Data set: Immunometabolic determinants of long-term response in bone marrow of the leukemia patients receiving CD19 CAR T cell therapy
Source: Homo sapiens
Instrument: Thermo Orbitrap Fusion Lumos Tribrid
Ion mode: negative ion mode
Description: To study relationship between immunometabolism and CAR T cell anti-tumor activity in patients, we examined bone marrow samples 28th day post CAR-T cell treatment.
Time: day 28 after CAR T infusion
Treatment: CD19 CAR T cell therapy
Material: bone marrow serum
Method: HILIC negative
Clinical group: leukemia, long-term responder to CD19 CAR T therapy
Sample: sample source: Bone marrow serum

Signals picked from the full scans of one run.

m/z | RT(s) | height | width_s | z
506.325 | 310 | 5.5e5 | 24 | 1
430.297 | 310 | 1.1e5 | 4 | -
121.029 | 311 | 5.2e5 | 19 | -
453.177 | 311 | 1.3e5 | 10 | -
103.043 | 311 | 1.0e5 | 16 | -
568.363 | 312 | 1.5e5 | 22 | 1
504.310 | 313 | 7.8e5 | 24 | 1
296.046 | 313 | 8.0e4 | 28 | -
344.052 | 313 | 9.7e4 | 7 | -
124.122 | 314 | 4.9e5 | 12 | -
383.068 | 314 | 1.3e5 | 38 | -
537.332 | 314 | 7.2e4 | 8 | -
106.041 | 314 | 9.1e5 | 27 | 1
121.066 | 314 | 8.2e4 | 8 | -
353.181 | 315 | 6.0e5 | 11 | -
453.086 | 315 | 1.4e5 | 17 | 1
576.332 | 315 | 8.5e4 | 15 | -
416.157 | 315 | 1.2e6 | 12 | 1
279.614 | 315 | 9.5e5 | 10 | 2
707.330 | 315 | 8.6e5 | 6 | 1
552.331 | 315 | 5.9e5 | 16 | 1
522.120 | 315 | 4.4e5 | 9 | -
787.598 | 315 | 2.3e5 | 3 | 1
175.025 | 315 | 2.2e5 | 9 | -
178.295 | 315 | 1.8e5 | 8 | -
389.137 | 315 | 1.6e5 | 12 | -
509.289 | 315 | 1.0e5 | 5 | -
216.981 | 315 | 9.2e4 | 49 | -
280.612 | 315 | 7.4e4 | 9 | -
480.100 | 315 | 7.1e4 | 7 | -
545.188 | 315 | 7.0e4 | 12 | -
116.929 | 316 | 1.2e6 | 4 | -
225.186 | 316 | 1.3e5 | 5 | -
789.612 | 316 | 9.5e4 | 4 | -
88.290 | 317 | 1.3e5 | 8 | -
523.123 | 317 | 1.4e5 | 10 | 1
665.309 | 317 | 9.9e4 | 5 | 1
468.157 | 318 | 5.7e5 | 8 | -
356.169 | 318 | 2.3e5 | 9 | -
687.545 | 318 | 1.9e5 | 4 | 1
